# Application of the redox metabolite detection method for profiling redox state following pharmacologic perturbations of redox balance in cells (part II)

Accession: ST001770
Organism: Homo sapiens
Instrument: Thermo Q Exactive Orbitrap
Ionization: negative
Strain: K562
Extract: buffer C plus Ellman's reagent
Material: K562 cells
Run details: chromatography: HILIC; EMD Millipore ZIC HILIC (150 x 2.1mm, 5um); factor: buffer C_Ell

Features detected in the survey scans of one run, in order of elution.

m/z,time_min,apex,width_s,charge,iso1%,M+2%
586.856,10.70,1.6e5,7,-,-,-
308.058,10.70,1.5e5,14,-,-,-
294.928,10.70,1.5e5,13,-,-,-
241.012,10.70,1.2e5,11,-,-,-
378.982,10.70,1.1e5,16,-,-,-
574.937,10.70,9.7e4,15,-,-,-
250.145,10.70,8.3e4,6,-,-,-
136.962,10.70,6.7e4,13,-,-,-
223.002,10.70,5.9e4,6,-,-,-
578.961,10.70,5.8e4,19,-,-,-
246.073,10.72,1.2e5,13,-,-,-
374.957,10.72,6.4e4,6,-,-,-
198.918,10.73,3.5e5,19,-,-,-
532.843,10.73,2.8e5,15,-,-,-
96.973,10.73,2.6e5,15,-,-,-
194.956,10.73,2.4e5,15,-,-,-
80.965,10.73,2.1e5,9,-,-,-
630.821,10.73,2.0e5,14,-,-,-
96.966,10.73,1.9e5,19,-,-,-
230.991,10.73,1.6e5,13,-,-,-
573.968,10.73,1.3e5,13,-,-,-
316.910,10.73,9.9e4,11,-,-,-
393.013,10.73,9.2e4,11,-,-,-
276.980,10.73,8.4e4,10,-,-,-
219.063,10.73,8.3e4,15,-,-,-
144.111,10.73,7.9e4,37,-,-,-
296.895,10.73,7.8e4,15,-,-,-
212.003,10.73,7.0e4,28,-,-,-
652.803,10.73,6.0e4,13,-,-,-
380.946,10.73,5.9e4,11,-,-,-
476.959,10.75,1.5e5,15,-,-,-
196.951,10.77,5.5e5,19,-,-,-
319.038,10.77,3.9e5,12,1,12,-
194.938,10.77,2.5e5,15,-,-,-
387.118,10.77,2.1e5,9,-,-,-
72.993,10.77,1.4e5,6,-,-,-
238.977,10.77,8.9e4,11,-,-,-
155.000,10.77,8.6e4,11,-,-,-
252.973,10.77,7.6e4,5,-,-,-
459.906,10.77,6.6e4,15,-,-,-
305.052,10.77,6.4e4,6,-,-,-
258.039,10.77,6.2e4,9,-,-,-
366.069,10.77,6.2e4,5,-,-,-
398.887,10.79,1.3e5,14,-,-,-
437.178,10.79,7.7e4,23,1,18,-
348.026,10.79,7.5e4,9,-,-,-
269.027,10.79,5.9e4,15,-,-,-
89.024,10.80,8.1e5,54,-,-,-
177.004,10.80,6.6e5,17,-,-,-
238.012,10.80,3.8e5,10,-,-,-
349.023,10.80,3.2e5,7,1,10,-
481.986,10.80,2.4e5,17,1,41,-
319.012,10.80,2.0e5,7,-,-,-
274.025,10.80,1.8e5,6,-,-,-
285.997,10.80,1.8e5,12,-,-,-
314.994,10.80,1.3e5,10,-,-,-
351.039,10.80,1.3e5,11,-,-,-
335.990,10.80,1.2e5,10,-,-,-
379.029,10.80,1.0e5,10,-,-,-
135.945,10.80,9.9e4,19,-,-,-
282.252,10.80,8.0e4,5,-,-,-
312.978,10.80,7.9e4,6,-,-,-
403.556,10.80,7.8e4,6,2,33,-
254.698,10.80,6.9e4,6,-,-,-
629.138,10.80,6.8e4,9,-,-,-
493.946,10.80,6.6e4,11,-,-,-
415.970,10.80,6.3e4,6,-,-,-
296.983,10.80,6.2e4,6,-,-,-
409.146,10.82,1.8e5,22,1,20,-
361.018,10.82,1.6e5,11,-,-,-
333.028,10.82,1.1e5,10,-,-,-
290.982,10.82,1.1e5,5,-,-,-
422.231,10.82,6.0e4,19,-,-,-
273.002,10.84,6.5e5,11,1,12,-
299.015,10.84,5.2e5,11,1,15,-
201.038,10.84,4.1e5,13,-,-,-
133.009,10.84,3.4e5,13,-,-,-
96.960,10.84,3.4e5,17,-,-,-
359.120,10.84,3.1e5,9,1,16,-
141.020,10.84,2.5e5,15,-,-,-
377.014,10.84,2.4e5,11,-,-,-
112.988,10.84,2.4e5,15,-,-,-
304.992,10.84,2.3e5,6,-,-,-
236.903,10.84,2.3e5,12,-,-,-
193.036,10.84,2.2e5,17,-,-,-
338.989,10.84,2.1e5,18,-,-,-
133.008,10.84,1.9e5,11,-,-,-
365.054,10.84,1.8e5,8,-,-,-
159.030,10.84,1.6e5,17,-,-,-
423.162,10.84,1.5e5,24,-,-,-
370.980,10.84,1.5e5,10,-,-,-
429.021,10.84,1.5e5,6,-,-,-
454.977,10.84,1.5e5,17,-,-,-
226.012,10.84,1.4e5,9,-,-,-
345.024,10.84,1.3e5,9,-,-,-
264.952,10.84,1.3e5,7,-,-,-
119.017,10.84,1.3e5,11,-,-,-
177.041,10.84,1.2e5,13,-,-,-
437.035,10.84,1.2e5,4,-,-,-
519.052,10.84,1.2e5,15,-,-,-
